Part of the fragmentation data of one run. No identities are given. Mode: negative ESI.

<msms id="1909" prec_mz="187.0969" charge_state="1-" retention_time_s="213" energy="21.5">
<mz>187.097 159.893 142.928 125.096 115.919 113.925 99.924 98.938 97.930 64.041</mz>
<height>999 71 74 380 64 243 138 74 107 50</height>
</msms>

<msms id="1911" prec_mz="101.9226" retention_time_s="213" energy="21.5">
<mz>101.923 99.924</mz>
<height>343 999</height>
</msms>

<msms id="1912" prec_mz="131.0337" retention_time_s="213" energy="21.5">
<mz>113.925 99.924 87.044</mz>
<height>999 820 214</height>
</msms>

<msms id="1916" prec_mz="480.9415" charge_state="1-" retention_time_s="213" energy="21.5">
<mz>403.173 333.119 154.606 76.362 70.390 70.386 69.853 69.592 51.267</mz>
<height>221 233 188 200 831 999 206 189 202</height>
</msms>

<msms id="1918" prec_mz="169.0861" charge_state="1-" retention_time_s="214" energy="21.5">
<mz>169.086 125.096 69.971 69.967</mz>
<height>378 999 744 133</height>
</msms>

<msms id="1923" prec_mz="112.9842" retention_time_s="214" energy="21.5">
<mz>112.984 68.994</mz>
<height>101 999</height>
</msms>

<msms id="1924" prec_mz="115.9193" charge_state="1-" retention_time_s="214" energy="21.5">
<mz>115.919 99.924 69.933</mz>
<height>999 88 37</height>
</msms>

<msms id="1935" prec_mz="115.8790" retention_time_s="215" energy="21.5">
<mz>115.877 99.924</mz>
<height>54 999</height>
</msms>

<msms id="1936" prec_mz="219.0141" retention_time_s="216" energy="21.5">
<mz>129.018</mz>
<height>999</height>
</msms>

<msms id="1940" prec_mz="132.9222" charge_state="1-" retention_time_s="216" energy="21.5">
<mz>132.922 115.919 100.932</mz>
<height>223 999 85</height>
</msms>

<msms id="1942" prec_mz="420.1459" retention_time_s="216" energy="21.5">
<mz>375.148 234.172 201.850 153.914 142.928 113.925 109.888 97.930</mz>
<height>999 193 269 176 474 371 168 714</height>
</msms>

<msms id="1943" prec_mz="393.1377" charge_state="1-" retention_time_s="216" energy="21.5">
<mz>393.138 375.126 361.151 173.181 116.927 115.919 75.964 58.035</mz>
<height>999 33 45 34 79 67 31 30</height>
</msms>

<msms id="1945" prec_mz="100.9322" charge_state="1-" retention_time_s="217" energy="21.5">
<mz>100.932 70.013 70.009 68.976</mz>
<height>999 18 45 7</height>
</msms>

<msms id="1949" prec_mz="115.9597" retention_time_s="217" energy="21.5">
<mz>115.959 99.924 70.019 70.014</mz>
<height>59 999 193 81</height>
</msms>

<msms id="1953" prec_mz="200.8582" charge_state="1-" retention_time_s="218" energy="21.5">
<mz>200.859 99.924</mz>
<height>999 77</height>
</msms>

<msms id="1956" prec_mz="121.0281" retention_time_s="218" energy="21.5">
<mz>121.028 97.267 85.433 85.316 70.489 50.501 50.262</mz>
<height>999 15 16 15 116 15 14</height>
</msms>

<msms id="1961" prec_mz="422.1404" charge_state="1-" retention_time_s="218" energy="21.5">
<mz>377.143 359.131 144.922 116.927 115.919 100.932 99.924</mz>
<height>999 48 541 72 473 227 868</height>
</msms>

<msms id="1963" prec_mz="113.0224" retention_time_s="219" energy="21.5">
<mz>68.994</mz>
<height>999</height>
</msms>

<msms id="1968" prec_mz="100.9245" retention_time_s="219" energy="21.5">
<mz>100.962 100.932 100.925 100.899 99.924</mz>
<height>6 999 429 7 358</height>
</msms>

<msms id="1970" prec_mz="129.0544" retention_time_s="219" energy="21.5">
<mz>99.924 95.892 91.499 89.519 85.713 71.199 71.196 71.191 62.104 57.331</mz>
<height>517 346 331 377 427 671 962 999 377 357</height>
</msms>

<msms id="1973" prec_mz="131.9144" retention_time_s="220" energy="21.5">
<mz>115.919 100.932 99.924 69.081 69.077</mz>
<height>999 66 122 111 155</height>
</msms>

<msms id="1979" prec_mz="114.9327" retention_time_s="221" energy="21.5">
<mz>114.933 99.924 97.930 68.994</mz>
<height>999 742 78 172</height>
</msms>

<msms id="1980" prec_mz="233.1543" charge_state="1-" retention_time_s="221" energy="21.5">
<mz>233.154 113.844 56.972</mz>
<height>999 16 15</height>
</msms>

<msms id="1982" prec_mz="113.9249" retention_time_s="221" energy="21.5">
<mz>113.925 97.930 69.998 68.994</mz>
<height>999 103 328 372</height>
</msms>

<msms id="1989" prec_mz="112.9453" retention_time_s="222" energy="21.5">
<mz>68.994</mz>
<height>999</height>
</msms>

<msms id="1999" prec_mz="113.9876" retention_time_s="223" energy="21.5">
<mz>113.987 97.930 69.998 68.994</mz>
<height>193 262 881 999</height>
</msms>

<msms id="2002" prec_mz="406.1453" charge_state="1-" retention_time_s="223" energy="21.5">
<mz>406.143 362.154 344.145 99.924</mz>
<height>295 337 999 437</height>
</msms>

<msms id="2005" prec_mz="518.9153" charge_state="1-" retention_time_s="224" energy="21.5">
<mz>375.502 237.210 172.490 170.647 106.980 106.423 71.018 62.362 52.851</mz>
<height>211 173 192 167 150 160 999 177 154</height>
</msms>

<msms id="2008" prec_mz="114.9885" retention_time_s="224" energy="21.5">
<mz>99.924 97.930 68.994</mz>
<height>999 65 105</height>
</msms>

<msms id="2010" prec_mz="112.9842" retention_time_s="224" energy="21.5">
<mz>112.984 68.994</mz>
<height>105 999</height>
</msms>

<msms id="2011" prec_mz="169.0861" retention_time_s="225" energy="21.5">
<mz>169.086 125.096 92.874 82.932 53.943</mz>
<height>327 999 72 55 72</height>
</msms>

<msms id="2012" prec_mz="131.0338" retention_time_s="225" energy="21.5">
<mz>113.925 99.924 98.938 87.044 85.064</mz>
<height>999 451 86 137 68</height>
</msms>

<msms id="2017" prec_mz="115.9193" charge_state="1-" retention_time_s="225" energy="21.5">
<mz>115.919 99.924 71.052 71.048</mz>
<height>999 108 10 17</height>
</msms>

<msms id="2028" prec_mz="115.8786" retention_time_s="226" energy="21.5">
<mz>99.924</mz>
<height>999</height>
</msms>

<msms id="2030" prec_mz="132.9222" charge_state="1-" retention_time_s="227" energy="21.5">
<mz>132.922 115.919 100.932</mz>
<height>202 999 70</height>
</msms>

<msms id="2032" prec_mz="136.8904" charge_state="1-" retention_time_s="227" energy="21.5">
<mz>136.891 116.898 93.044 93.033 61.971 57.047</mz>
<height>999 33 45 85 43 31</height>
</msms>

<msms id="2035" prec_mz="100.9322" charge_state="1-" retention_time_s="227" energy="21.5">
<mz>100.932 83.929 70.011 70.007 53.048</mz>
<height>999 6 50 10 5</height>
</msms>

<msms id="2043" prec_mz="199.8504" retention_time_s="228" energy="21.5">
<mz>199.850 99.924 95.988</mz>
<height>999 46 5</height>
</msms>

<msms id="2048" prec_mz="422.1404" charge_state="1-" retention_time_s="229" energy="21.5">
<mz>377.143 144.922 116.927 115.919 100.932 99.924</mz>
<height>999 516 55 494 204 802</height>
</msms>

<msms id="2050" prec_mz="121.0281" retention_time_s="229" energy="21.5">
<mz>121.028 117.823 111.925 70.489 64.154 62.824</mz>
<height>999 17 13 120 14 14</height>
</msms>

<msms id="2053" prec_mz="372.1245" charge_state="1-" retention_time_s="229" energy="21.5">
<mz>327.127 144.923 115.919 100.932 99.924</mz>
<height>999 548 479 253 753</height>
</msms>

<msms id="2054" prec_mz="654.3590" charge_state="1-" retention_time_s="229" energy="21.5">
<mz>377.142 194.088 158.974 144.955 135.133 98.932</mz>
<height>999 44 43 43 52 45</height>
</msms>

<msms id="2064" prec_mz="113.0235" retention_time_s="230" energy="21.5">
<mz>68.994</mz>
<height>999</height>
</msms>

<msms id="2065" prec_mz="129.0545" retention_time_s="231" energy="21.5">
<mz>120.072 99.924 87.074 71.421 69.647</mz>
<height>67 104 58 62 999</height>
</msms>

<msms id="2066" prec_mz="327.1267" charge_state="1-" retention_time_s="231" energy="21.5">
<mz>327.127 311.176 153.878 116.927</mz>
<height>999 35 31 109</height>
</msms>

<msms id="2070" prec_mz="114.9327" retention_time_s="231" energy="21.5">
<mz>114.933 99.924 97.930 68.994</mz>
<height>999 806 85 153</height>
</msms>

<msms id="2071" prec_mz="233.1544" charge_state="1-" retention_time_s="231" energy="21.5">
<mz>233.154 188.942 100.055 83.049</mz>
<height>999 18 14 23</height>
</msms>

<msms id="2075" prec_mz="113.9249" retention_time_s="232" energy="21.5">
<mz>113.925 97.930 69.998 68.994</mz>
<height>999 87 304 343</height>
</msms>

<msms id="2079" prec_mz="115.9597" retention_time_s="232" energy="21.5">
<mz>115.958 99.924</mz>
<height>51 999</height>
</msms>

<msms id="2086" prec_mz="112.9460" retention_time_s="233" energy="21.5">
<mz>68.994</mz>
<height>999</height>
</msms>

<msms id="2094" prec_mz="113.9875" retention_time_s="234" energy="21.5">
<mz>113.988 97.930 69.998 68.994 66.959 61.976</mz>
<height>144 455 878 999 45 55</height>
</msms>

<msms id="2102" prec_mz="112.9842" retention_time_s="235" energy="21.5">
<mz>112.984 68.994</mz>
<height>100 999</height>
</msms>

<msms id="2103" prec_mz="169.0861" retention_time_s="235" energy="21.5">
<mz>169.085 160.169 134.894 125.096</mz>
<height>331 57 62 999</height>
</msms>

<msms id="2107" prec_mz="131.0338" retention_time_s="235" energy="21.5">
<mz>131.034 113.925 112.068 99.924 98.937 87.044 57.033</mz>
<height>86 999 66 555 78 259 67</height>
</msms>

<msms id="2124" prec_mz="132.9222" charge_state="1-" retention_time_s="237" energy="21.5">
<mz>132.922 116.919 115.919 100.932</mz>
<height>203 50 999 63</height>
</msms>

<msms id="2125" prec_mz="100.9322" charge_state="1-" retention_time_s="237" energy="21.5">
<mz>100.932 70.047 51.949</mz>
<height>999 6 5</height>
</msms>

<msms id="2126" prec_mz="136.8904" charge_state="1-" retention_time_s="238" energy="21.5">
<mz>136.890 93.044 93.033 59.044</mz>
<height>999 32 55 22</height>
</msms>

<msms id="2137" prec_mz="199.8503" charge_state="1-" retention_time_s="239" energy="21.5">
<mz>199.850 99.924 70.802</mz>
<height>999 37 28</height>
</msms>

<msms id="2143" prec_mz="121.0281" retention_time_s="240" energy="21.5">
<mz>121.028 111.458 101.551 99.726 97.265 81.503 74.515 69.474 69.469 54.591</mz>
<height>999 19 20 20 23 18 19 260 52 18</height>
</msms>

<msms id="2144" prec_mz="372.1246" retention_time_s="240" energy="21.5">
<mz>338.819 327.129 315.965 213.918 212.909 200.858 144.923 115.919 100.932 99.924</mz>
<height>172 999 164 262 347 426 380 290 227 716</height>
</msms>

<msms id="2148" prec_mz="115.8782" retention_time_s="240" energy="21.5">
<mz>115.879 99.924</mz>
<height>75 999</height>
</msms>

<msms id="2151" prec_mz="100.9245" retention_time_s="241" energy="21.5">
<mz>100.925 78.901</mz>
<height>999 11</height>
</msms>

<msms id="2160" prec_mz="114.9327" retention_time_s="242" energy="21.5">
<mz>114.933 99.924 97.930 68.994</mz>
<height>999 818 69 106</height>
</msms>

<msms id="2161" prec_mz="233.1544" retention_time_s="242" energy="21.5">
<mz>233.154 110.102 57.026</mz>
<height>999 14 14</height>
</msms>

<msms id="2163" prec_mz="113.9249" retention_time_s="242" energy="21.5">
<mz>113.925 97.930 69.998 68.994</mz>
<height>999 109 201 180</height>
</msms>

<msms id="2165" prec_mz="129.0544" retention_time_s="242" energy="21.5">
<mz>99.924 95.465 95.252 75.679 70.437 70.433 65.858 61.025</mz>
<height>449 245 240 241 999 951 257 230</height>
</msms>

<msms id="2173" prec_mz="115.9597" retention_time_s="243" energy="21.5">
<mz>115.958 99.924</mz>
<height>55 999</height>
</msms>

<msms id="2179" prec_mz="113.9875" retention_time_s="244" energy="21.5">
<mz>113.988 97.930 69.998 68.994</mz>
<height>226 378 736 999</height>
</msms>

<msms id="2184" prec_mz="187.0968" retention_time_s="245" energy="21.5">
<mz>187.097 159.892 158.892 143.898 142.928 125.096 113.925 99.924 98.937 97.930</mz>
<height>999 92 86 47 68 471 291 90 75 108</height>
</msms>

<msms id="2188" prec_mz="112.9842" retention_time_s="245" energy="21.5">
<mz>112.984 68.994</mz>
<height>101 999</height>
</msms>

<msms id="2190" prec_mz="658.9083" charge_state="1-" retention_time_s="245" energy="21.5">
<mz>655.642 576.974 527.774 522.456 375.423 240.222 163.057 158.975 115.919 100.932</mz>
<height>72 66 67 72 75 66 59 999 459 204</height>
</msms>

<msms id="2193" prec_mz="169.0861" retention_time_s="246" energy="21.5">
<mz>169.086 134.894 125.096 53.932</mz>
<height>299 190 999 59</height>
</msms>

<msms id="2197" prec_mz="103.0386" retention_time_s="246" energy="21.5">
<mz>103.038 100.925 99.924 70.931 70.928 70.024 70.020 58.946 57.033 52.897</mz>
<height>194 999 163 200 538 124 109 117 450 112</height>
</msms>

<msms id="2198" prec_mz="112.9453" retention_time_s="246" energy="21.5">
<mz>68.994</mz>
<height>999</height>
</msms>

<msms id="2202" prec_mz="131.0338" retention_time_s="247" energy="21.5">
<mz>113.925 104.959 101.137 99.924 98.938 87.044 77.917</mz>
<height>999 63 58 727 83 175 55</height>
</msms>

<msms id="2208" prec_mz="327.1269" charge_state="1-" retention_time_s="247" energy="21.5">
<mz>327.127 291.834 219.044 219.025 116.927 100.012</mz>
<height>999 31 39 38 112 29</height>
</msms>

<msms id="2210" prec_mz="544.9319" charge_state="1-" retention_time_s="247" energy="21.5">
<mz>387.829 166.393 154.844 71.200 71.197 71.192 70.514 61.101</mz>
<height>345 360 358 734 999 607 296 297</height>
</msms>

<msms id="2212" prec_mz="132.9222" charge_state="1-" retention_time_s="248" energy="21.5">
<mz>132.922 115.919 100.932</mz>
<height>209 999 60</height>
</msms>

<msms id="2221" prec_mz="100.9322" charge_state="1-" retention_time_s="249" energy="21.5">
<mz>100.932 100.925 100.898 99.924</mz>
<height>999 485 6 378</height>
</msms>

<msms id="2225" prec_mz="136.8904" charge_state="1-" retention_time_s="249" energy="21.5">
<mz>136.890 123.896 99.924 93.044 93.033</mz>
<height>999 26 31 47 75</height>
</msms>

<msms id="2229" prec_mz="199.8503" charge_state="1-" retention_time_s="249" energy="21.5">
<mz>199.850 99.924 70.803</mz>
<height>999 30 24</height>
</msms>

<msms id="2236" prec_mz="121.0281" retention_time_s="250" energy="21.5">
<mz>121.028 97.268 97.259 90.535 80.071 79.392 69.822 69.472 68.146 57.182</mz>
<height>999 21 17 16 15 15 15 298 18 16</height>
</msms>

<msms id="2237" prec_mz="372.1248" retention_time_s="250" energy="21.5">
<mz>327.126 303.689 212.910 200.858 144.923 115.919 100.933 99.924 69.069</mz>
<height>322 44 152 144 64 84 41 140 999</height>
</msms>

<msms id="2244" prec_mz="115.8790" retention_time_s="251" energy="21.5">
<mz>115.877 99.924</mz>
<height>76 999</height>
</msms>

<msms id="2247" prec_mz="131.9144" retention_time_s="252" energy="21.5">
<mz>115.919 100.932 99.924</mz>
<height>999 41 164</height>
</msms>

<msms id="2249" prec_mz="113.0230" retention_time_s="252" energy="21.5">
<mz>68.994</mz>
<height>999</height>
</msms>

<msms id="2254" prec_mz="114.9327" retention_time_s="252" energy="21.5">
<mz>114.933 99.924 97.930 68.994</mz>
<height>999 846 61 98</height>
</msms>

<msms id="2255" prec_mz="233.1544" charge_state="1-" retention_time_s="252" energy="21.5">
<mz>233.154 167.925 83.048</mz>
<height>999 16 22</height>
</msms>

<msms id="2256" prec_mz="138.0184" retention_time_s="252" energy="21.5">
<mz>138.018 110.126 99.924 91.930 78.085</mz>
<height>999 98 85 65 66</height>
</msms>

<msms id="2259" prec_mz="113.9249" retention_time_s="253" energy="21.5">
<mz>113.925 97.930 88.975 69.998 68.994</mz>
<height>999 97 12 212 230</height>
</msms>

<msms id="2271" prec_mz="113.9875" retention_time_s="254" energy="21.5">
<mz>113.988 97.930 81.957 69.998 68.994</mz>
<height>227 479 64 951 999</height>
</msms>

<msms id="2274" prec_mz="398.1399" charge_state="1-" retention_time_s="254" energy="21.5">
<mz>353.143 144.922 115.919 104.109 99.924</mz>
<height>999 672 554 183 738</height>
</msms>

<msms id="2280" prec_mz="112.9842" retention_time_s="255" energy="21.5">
<mz>112.984 68.994</mz>
<height>101 999</height>
</msms>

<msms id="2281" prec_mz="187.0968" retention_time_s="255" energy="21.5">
<mz>187.097 159.893 143.898 142.928 125.096 115.919 113.925 99.924 98.938 97.930</mz>
<height>999 71 59 70 467 79 361 122 121 118</height>
</msms>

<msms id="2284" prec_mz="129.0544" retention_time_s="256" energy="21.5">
<mz>99.924 85.028 52.980</mz>
<height>999 686 614</height>
</msms>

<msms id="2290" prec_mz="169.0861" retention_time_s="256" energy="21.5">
<mz>169.086 125.096 125.060 106.106 71.049 57.969</mz>
<height>422 999 87 73 106 69</height>
</msms>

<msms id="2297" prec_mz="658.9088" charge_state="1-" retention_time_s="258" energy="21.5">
<mz>615.471 160.973 158.975 156.980 115.919 100.932</mz>
<height>43 46 999 56 424 205</height>
</msms>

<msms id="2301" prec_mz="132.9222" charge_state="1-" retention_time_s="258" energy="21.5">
<mz>132.922 116.920 115.919 100.932</mz>
<height>207 51 999 85</height>
</msms>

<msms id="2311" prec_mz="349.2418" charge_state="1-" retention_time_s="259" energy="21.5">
<mz>349.242 337.289 108.962</mz>
<height>999 30 27</height>
</msms>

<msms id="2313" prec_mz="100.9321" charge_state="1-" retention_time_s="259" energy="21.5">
<mz>100.932 83.929</mz>
<height>999 6</height>
</msms>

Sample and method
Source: Solanum lycopersicum
MS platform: Thermo Q Exactive Plus Orbitrap
Study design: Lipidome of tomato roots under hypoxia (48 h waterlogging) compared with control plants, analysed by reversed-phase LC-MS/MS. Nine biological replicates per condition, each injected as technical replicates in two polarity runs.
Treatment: hypoxia (48 h waterlogging)
Extract: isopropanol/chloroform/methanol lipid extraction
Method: C30 reversed phase, negative mode
Strain: Moneymaker
Material: roots
Data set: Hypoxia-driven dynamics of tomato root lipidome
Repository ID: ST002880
